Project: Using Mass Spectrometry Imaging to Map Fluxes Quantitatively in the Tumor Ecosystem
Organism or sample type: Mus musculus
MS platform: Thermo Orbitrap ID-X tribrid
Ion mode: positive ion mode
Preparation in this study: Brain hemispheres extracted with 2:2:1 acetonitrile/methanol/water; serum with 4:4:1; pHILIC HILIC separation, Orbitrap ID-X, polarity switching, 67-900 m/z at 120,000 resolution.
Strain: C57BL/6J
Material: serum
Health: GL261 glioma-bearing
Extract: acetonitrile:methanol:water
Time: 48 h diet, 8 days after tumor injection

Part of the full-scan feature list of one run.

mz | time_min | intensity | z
324.846 | 0.59 | 1.6e5 | -
226.180 | 0.59 | 1.5e5 | -
237.911 | 0.59 | 1.5e5 | -
105.954 | 0.59 | 1.4e5 | -
111.092 | 0.59 | 1.3e5 | -
118.086 | 0.59 | 1.2e5 | -
139.123 | 0.59 | 1.1e5 | -
125.107 | 0.59 | 9.5e4 | -
104.107 | 0.59 | 5.3e4 | -
419.316 | 0.59 | 4.0e4 | -
192.102 | 0.62 | 1.6e5 | -
97.065 | 0.62 | 1.4e5 | -
150.112 | 0.62 | 1.2e5 | -
170.118 | 0.62 | 1.1e5 | -
88.112 | 0.62 | 1.1e5 | -
109.101 | 0.62 | 1.1e5 | -
172.133 | 0.62 | 1.0e5 | -
152.107 | 0.62 | 1.0e5 | -
124.076 | 0.62 | 9.9e4 | -
111.080 | 0.62 | 9.0e4 | -
169.086 | 0.62 | 8.8e4 | -
111.055 | 0.62 | 8.7e4 | -
158.154 | 0.62 | 8.6e4 | -
198.149 | 0.62 | 7.4e4 | -
282.279 | 0.62 | 7.0e4 | -
137.096 | 0.62 | 6.9e4 | -
125.071 | 0.62 | 6.6e4 | -
136.112 | 0.62 | 6.6e4 | -
183.102 | 0.62 | 6.4e4 | -
134.096 | 0.62 | 5.9e4 | -
101.060 | 0.62 | 5.9e4 | -
228.196 | 0.62 | 5.8e4 | -
128.071 | 0.62 | 5.5e4 | -
109.065 | 0.62 | 5.3e4 | -
99.044 | 0.62 | 5.2e4 | -
121.089 | 0.62 | 5.2e4 | -
139.075 | 0.62 | 5.0e4 | -
195.123 | 0.62 | 4.7e4 | -
153.091 | 0.62 | 4.4e4 | -
155.107 | 0.62 | 4.3e4 | -
227.200 | 0.62 | 4.3e4 | -
163.075 | 0.62 | 4.2e4 | -
338.342 | 0.62 | 4.2e4 | -
95.060 | 0.62 | 4.2e4 | -
116.143 | 0.62 | 4.1e4 | -
141.091 | 0.62 | 3.9e4 | -
181.122 | 0.62 | 3.4e4 | -
72.081 | 0.62 | 3.4e4 | -
171.102 | 0.62 | 3.2e4 | -
259.165 | 0.62 | 3.2e4 | -
444.332 | 0.62 | 3.0e4 | -
139.112 | 0.62 | 3.0e4 | -
151.112 | 0.62 | 2.9e4 | -
136.062 | 0.62 | 2.8e4 | -
95.049 | 0.62 | 2.5e4 | -
93.045 | 0.62 | 2.2e4 | -
239.139 | 0.65 | 1.6e5 | -
95.086 | 0.65 | 1.0e5 | -
122.099 | 0.65 | 8.1e4 | -
194.085 | 0.65 | 6.8e4 | -
104.071 | 0.65 | 6.8e4 | -
115.075 | 0.65 | 6.0e4 | -
121.101 | 0.65 | 6.0e4 | -
113.060 | 0.65 | 5.9e4 | -
228.179 | 0.65 | 5.3e4 | -
214.180 | 0.65 | 4.6e4 | -
195.138 | 0.65 | 4.4e4 | -
167.107 | 0.65 | 4.3e4 | -
190.107 | 0.65 | 4.2e4 | -
290.160 | 0.65 | 4.0e4 | -
100.112 | 0.65 | 3.6e4 | -
108.081 | 0.65 | 3.3e4 | -
123.117 | 0.65 | 3.3e4 | -
334.186 | 0.65 | 3.0e4 | -
86.096 | 0.65 | 2.9e4 | -
223.169 | 0.69 | 1.5e5 | -
221.154 | 0.69 | 1.3e5 | -
165.091 | 0.69 | 9.4e4 | -
161.132 | 0.69 | 8.4e4 | -
219.138 | 0.69 | 7.5e4 | -
447.347 | 0.69 | 6.9e4 | -
193.122 | 0.69 | 6.7e4 | -
135.117 | 0.69 | 6.5e4 | -
179.107 | 0.69 | 6.4e4 | -
299.258 | 0.69 | 6.2e4 | -
81.070 | 0.69 | 6.0e4 | -
297.242 | 0.69 | 5.5e4 | -
132.056 | 0.69 | 5.5e4 | -
251.201 | 0.69 | 5.2e4 | -
295.227 | 0.69 | 5.1e4 | -
281.247 | 0.69 | 4.4e4 | -
207.138 | 0.69 | 4.0e4 | -
93.069 | 0.69 | 4.0e4 | -
199.181 | 0.69 | 2.8e4 | -
346.168 | 0.72 | 1.5e5 | -
354.264 | 0.72 | 1.0e5 | -
133.101 | 0.72 | 7.1e4 | -
249.185 | 0.72 | 6.9e4 | -
670.468 | 0.75 | 1.5e5 | -
702.214 | 0.75 | 1.1e5 | -
748.528 | 0.75 | 9.3e4 | -
548.301 | 0.75 | 8.4e4 | -
237.148 | 0.75 | 7.3e4 | -
854.568 | 0.75 | 6.5e4 | -
84.509 | 0.78 | 1.6e5 | -
779.649 | 0.78 | 1.6e5 | -
133.064 | 0.78 | 1.5e5 | -
737.579 | 0.78 | 1.5e5 | -
415.236 | 0.78 | 1.4e5 | -
87.734 | 0.78 | 1.4e5 | -
84.508 | 0.78 | 1.3e5 | -
780.652 | 0.78 | 1.3e5 | 1
545.293 | 0.78 | 1.2e5 | -
115.054 | 0.78 | 1.2e5 | -
457.238 | 0.78 | 1.2e5 | -
749.617 | 0.78 | 1.1e5 | -
87.735 | 0.78 | 1.0e5 | -
84.731 | 0.78 | 1.0e5 | -
103.054 | 0.78 | 9.9e4 | -
517.331 | 0.78 | 9.2e4 | -
129.055 | 0.78 | 9.0e4 | -
744.554 | 0.78 | 8.5e4 | -
89.953 | 0.78 | 8.5e4 | -
433.178 | 0.78 | 7.9e4 | -
89.954 | 0.78 | 7.1e4 | -
787.671 | 0.78 | 6.9e4 | -
496.421 | 0.78 | 6.4e4 | -
556.442 | 0.78 | 4.1e4 | -
811.668 | 0.82 | 1.6e5 | 1
87.400 | 0.82 | 1.6e5 | -
279.123 | 0.82 | 1.5e5 | -
117.070 | 0.82 | 1.4e5 | -
453.167 | 0.82 | 1.4e5 | -
173.408 | 0.82 | 1.3e5 | -
376.259 | 0.82 | 1.2e5 | -
87.511 | 0.82 | 1.2e5 | -
853.432 | 0.82 | 1.1e5 | -
731.606 | 0.82 | 9.8e4 | -
263.128 | 0.82 | 9.7e4 | -
438.379 | 0.82 | 9.5e4 | -
732.553 | 0.82 | 9.0e4 | -
87.623 | 0.82 | 8.7e4 | -
336.290 | 0.82 | 8.4e4 | -
733.557 | 0.82 | 7.7e4 | -
790.573 | 0.82 | 6.1e4 | -
821.589 | 0.82 | 5.6e4 | -
103.803 | 0.85 | 1.5e5 | -
147.065 | 0.85 | 1.3e5 | -
488.301 | 0.85 | 1.3e5 | -
277.107 | 0.85 | 1.2e5 | -
108.059 | 0.85 | 1.0e5 | -
446.254 | 0.85 | 9.5e4 | -
108.060 | 0.85 | 9.3e4 | -
707.589 | 0.85 | 6.2e4 | -
111.044 | 0.85 | 4.7e4 | -
718.626 | 0.85 | 4.0e4 | -
242.154 | 0.88 | 1.6e5 | -
533.325 | 0.88 | 1.4e5 | -
98.984 | 0.88 | 1.1e5 | -
309.227 | 0.88 | 8.5e4 | -
256.263 | 0.88 | 7.5e4 | -
301.248 | 0.88 | 7.0e4 | -
711.600 | 0.88 | 5.9e4 | -
260.222 | 0.88 | 5.5e4 | -
716.619 | 0.88 | 5.1e4 | -
104.053 | 0.88 | 4.7e4 | -
528.299 | 0.91 | 1.3e5 | -
840.562 | 0.91 | 1.3e5 | -
814.546 | 0.91 | 9.8e4 | -
550.387 | 0.91 | 7.9e4 | -
332.316 | 0.91 | 7.3e4 | -
424.363 | 0.91 | 6.4e4 | -
715.615 | 0.91 | 6.1e4 | -
708.591 | 0.91 | 5.8e4 | -
122.099 | 0.91 | 5.4e4 | -
174.128 | 0.91 | 4.2e4 | -
408.369 | 0.95 | 1.6e5 | -
505.303 | 0.95 | 1.3e5 | -
481.303 | 0.95 | 1.3e5 | -
504.299 | 0.95 | 1.2e5 | -
541.397 | 0.95 | 1.1e5 | -
407.366 | 0.95 | 1.1e5 | -
420.311 | 0.95 | 9.5e4 | -
456.332 | 0.95 | 9.4e4 | -
440.405 | 0.95 | 8.9e4 | -
222.058 | 0.95 | 8.7e4 | -
709.594 | 0.95 | 7.4e4 | -
689.559 | 0.95 | 7.1e4 | -
409.372 | 0.98 | 1.4e5 | -
404.356 | 0.98 | 1.2e5 | -
480.345 | 0.98 | 1.2e5 | -
104.107 | 0.98 | 1.1e5 | -
446.326 | 0.98 | 1.1e5 | -
508.340 | 0.98 | 1.1e5 | -
405.359 | 0.98 | 9.2e4 | -
454.389 | 0.98 | 8.1e4 | -
496.368 | 0.98 | 8.0e4 | -
414.358 | 0.98 | 7.6e4 | -
117.091 | 0.98 | 6.3e4 | -
184.070 | 0.98 | 6.2e4 | -
380.338 | 1.01 | 1.5e5 | -
416.396 | 1.01 | 1.4e5 | -
384.351 | 1.01 | 1.2e5 | -
484.331 | 1.01 | 1.1e5 | -
392.280 | 1.01 | 9.7e4 | -
454.293 | 1.01 | 9.5e4 | -
358.295 | 1.01 | 6.9e4 | -
136.112 | 1.01 | 6.1e4 | -
106.053 | 1.01 | 5.3e4 | -
228.159 | 1.04 | 1.6e5 | -
438.321 | 1.04 | 1.4e5 | -
288.290 | 1.04 | 1.4e5 | -
485.371 | 1.04 | 1.4e5 | -
349.237 | 1.08 | 1.4e5 | -
106.065 | 1.08 | 1.3e5 | -
347.222 | 1.08 | 1.2e5 | -
167.107 | 1.08 | 1.2e5 | -
174.113 | 1.08 | 8.0e4 | -
214.144 | 1.08 | 7.5e4 | -
194.118 | 1.08 | 6.1e4 | -
128.107 | 1.08 | 5.5e4 | -
118.086 | 1.11 | 1.6e5 | -
118.123 | 1.11 | 1.3e5 | -
111.044 | 1.11 | 1.2e5 | -
536.212 | 1.11 | 1.1e5 | -
103.955 | 1.14 | 9.6e4 | -
234.077 | 1.14 | 9.3e4 | -
127.073 | 1.14 | 8.7e4 | -
139.050 | 1.14 | 5.8e4 | -
129.102 | 1.14 | 4.2e4 | -
139.027 | 1.14 | 3.4e4 | -
210.134 | 1.14 | 3.1e4 | -
72.081 | 1.18 | 5.6e4 | -
198.128 | 1.18 | 3.8e4 | -
333.334 | 1.18 | 3.7e4 | -
88.076 | 1.18 | 3.3e4 | -
127.050 | 1.18 | 3.3e4 | -
112.051 | 1.18 | 2.9e4 | -
372.319 | 1.21 | 3.0e4 | -
279.101 | 1.21 | 2.9e4 | -
338.342 | 1.25 | 3.3e4 | -
282.279 | 1.28 | 4.0e4 | -
304.175 | 1.28 | 3.7e4 | -
360.363 | 1.28 | 3.7e4 | -
182.190 | 1.28 | 2.0e4 | -
171.102 | 1.28 | 1.9e4 | -
92.049 | 1.28 | 1.9e4 | -
102.091 | 1.28 | 1.7e4 | -
289.293 | 1.28 | 1.5e4 | -
537.260 | 1.32 | 4.7e4 | -
258.279 | 1.32 | 3.9e4 | -
348.202 | 1.32 | 3.6e4 | -
171.138 | 1.32 | 1.9e4 | -
170.056 | 1.32 | 1.8e4 | -
119.060 | 1.32 | 1.8e4 | -
113.060 | 1.35 | 1.5e5 | -
108.044 | 1.35 | 1.1e5 | -
177.066 | 1.35 | 8.5e4 | -
168.065 | 1.35 | 6.9e4 | -
182.085 | 1.35 | 3.7e4 | -
256.263 | 1.35 | 1.8e4 | -
239.164 | 1.35 | 1.5e4 | -
149.100 | 1.39 | 2.2e4 | -
163.075 | 1.39 | 2.2e4 | -
436.254 | 1.39 | 1.8e4 | -
126.055 | 1.39 | 1.6e4 | -
169.086 | 1.42 | 7.1e4 | -
250.119 | 1.42 | 4.5e4 | -
269.247 | 1.42 | 3.3e4 | -
378.212 | 1.42 | 2.5e4 | -
157.086 | 1.42 | 1.9e4 | -
149.132 | 1.42 | 1.8e4 | -
274.165 | 1.42 | 1.7e4 | -
239.128 | 1.42 | 1.6e4 | -
280.263 | 1.42 | 1.3e4 | -
228.196 | 1.45 | 5.8e4 | -
115.075 | 1.45 | 5.6e4 | -
121.101 | 1.45 | 5.0e4 | -
195.138 | 1.45 | 4.2e4 | -
663.454 | 1.45 | 3.9e4 | -
123.117 | 1.45 | 2.6e4 | -
179.107 | 1.45 | 2.6e4 | -
99.080 | 1.45 | 2.2e4 | -
279.093 | 1.45 | 1.8e4 | -
219.138 | 1.45 | 1.7e4 | -
220.133 | 1.45 | 1.6e4 | -
109.101 | 1.49 | 7.7e4 | -
111.080 | 1.49 | 7.4e4 | -
137.096 | 1.49 | 6.2e4 | -
214.180 | 1.49 | 5.4e4 | -
99.044 | 1.49 | 5.0e4 | -
155.107 | 1.49 | 4.1e4 | -
153.091 | 1.49 | 4.0e4 | -
165.091 | 1.49 | 3.4e4 | -
181.122 | 1.49 | 3.3e4 | -
227.128 | 1.49 | 3.0e4 | -
227.201 | 1.49 | 2.9e4 | -
380.228 | 1.49 | 2.9e4 | -
392.228 | 1.49 | 2.8e4 | -
213.149 | 1.49 | 2.6e4 | -
362.217 | 1.49 | 2.5e4 | -
352.197 | 1.49 | 2.5e4 | -
408.223 | 1.49 | 2.5e4 | -
173.117 | 1.49 | 2.3e4 | -
209.117 | 1.49 | 2.2e4 | -
396.223 | 1.49 | 2.2e4 | -
410.239 | 1.49 | 2.2e4 | -
127.075 | 1.49 | 2.1e4 | -
364.197 | 1.49 | 2.1e4 | -
172.133 | 1.52 | 1.2e5 | -
97.065 | 1.52 | 1.0e5 | -
192.102 | 1.52 | 9.7e4 | -
183.102 | 1.52 | 6.4e4 | -
109.065 | 1.52 | 4.1e4 | -
211.133 | 1.52 | 4.0e4 | -
290.160 | 1.52 | 3.9e4 | -
141.091 | 1.52 | 3.6e4 | -
125.060 | 1.52 | 3.5e4 | -
200.165 | 1.52 | 3.3e4 | -
681.484 | 1.52 | 3.3e4 | -
565.567 | 1.52 | 3.1e4 | -
334.186 | 1.52 | 3.0e4 | -
531.408 | 1.52 | 2.9e4 | -
226.180 | 1.52 | 2.8e4 | -
212.164 | 1.52 | 2.6e4 | -
364.233 | 1.52 | 2.5e4 | -
125.096 | 1.52 | 2.5e4 | -
400.306 | 1.52 | 2.4e4 | -
214.253 | 1.52 | 2.4e4 | -
244.154 | 1.52 | 2.2e4 | -
448.342 | 1.52 | 2.2e4 | -
620.437 | 1.52 | 2.1e4 | -
199.152 | 1.52 | 2.0e4 | -
426.233 | 1.52 | 2.0e4 | -
306.191 | 1.52 | 1.9e4 | -
466.265 | 1.52 | 1.8e4 | -
538.387 | 1.52 | 1.6e4 | -
352.233 | 1.52 | 1.5e4 | -
170.118 | 1.56 | 1.5e5 | -
123.093 | 1.56 | 1.2e5 | -
166.097 | 1.56 | 3.8e4 | -
336.202 | 1.56 | 3.5e4 | -
181.142 | 1.56 | 2.8e4 | -
454.265 | 1.56 | 2.7e4 | -
251.185 | 1.56 | 2.6e4 | -
255.159 | 1.56 | 2.5e4 | -
664.459 | 1.56 | 2.4e4 | -
186.149 | 1.56 | 2.4e4 | -
129.066 | 1.56 | 2.4e4 | -
253.180 | 1.56 | 2.2e4 | -
131.070 | 1.56 | 2.2e4 | -
316.321 | 1.56 | 1.7e4 | -
215.128 | 1.56 | 1.6e4 | -
274.274 | 1.59 | 2.8e4 | -
139.112 | 1.59 | 2.7e4 | -
545.333 | 1.62 | 5.2e4 | -
158.096 | 1.62 | 5.0e4 | -
488.358 | 1.62 | 4.9e4 | -
551.370 | 1.62 | 2.9e4 | -
566.322 | 1.62 | 2.2e4 | -
192.138 | 1.66 | 8.3e4 | -
215.175 | 1.66 | 5.6e4 | -
122.085 | 1.66 | 5.2e4 | -
93.040 | 1.66 | 4.5e4 | -
164.107 | 1.66 | 4.5e4 | -
170.154 | 1.66 | 3.3e4 | -
414.389 | 1.66 | 2.4e4 | -
182.154 | 1.66 | 2.4e4 | -
184.133 | 1.66 | 2.4e4 | -
296.258 | 1.66 | 2.2e4 | -
176.165 | 1.66 | 2.1e4 | -
79.054 | 1.66 | 1.8e4 | -
222.149 | 1.69 | 1.3e5 | 1
198.149 | 1.69 | 1.1e5 | -
148.112 | 1.69 | 1.1e5 | -
542.323 | 1.69 | 1.1e5 | -
526.293 | 1.69 | 9.4e4 | -
120.081 | 1.69 | 9.4e4 | -
134.096 | 1.69 | 9.4e4 | -
100.112 | 1.69 | 7.1e4 | -
549.356 | 1.69 | 6.4e4 | -
196.133 | 1.69 | 5.7e4 | -
161.107 | 1.69 | 5.5e4 | -
529.303 | 1.69 | 5.0e4 | -
505.303 | 1.69 | 4.8e4 | -
204.138 | 1.69 | 4.2e4 | -
574.317 | 1.69 | 4.1e4 | -
136.076 | 1.69 | 3.8e4 | -
164.143 | 1.69 | 3.0e4 | -
81.053 | 1.69 | 2.9e4 | -
402.349 | 1.69 | 2.5e4 | -
156.138 | 1.69 | 2.3e4 | -
420.332 | 1.69 | 2.1e4 | -
377.229 | 1.69 | 1.9e4 | -
502.293 | 1.72 | 1.4e5 | -
166.123 | 1.72 | 1.2e5 | -
510.356 | 1.72 | 1.2e5 | 1
122.102 | 1.72 | 1.1e5 | -
246.243 | 1.72 | 8.6e4 | -
173.408 | 1.72 | 7.3e4 | -
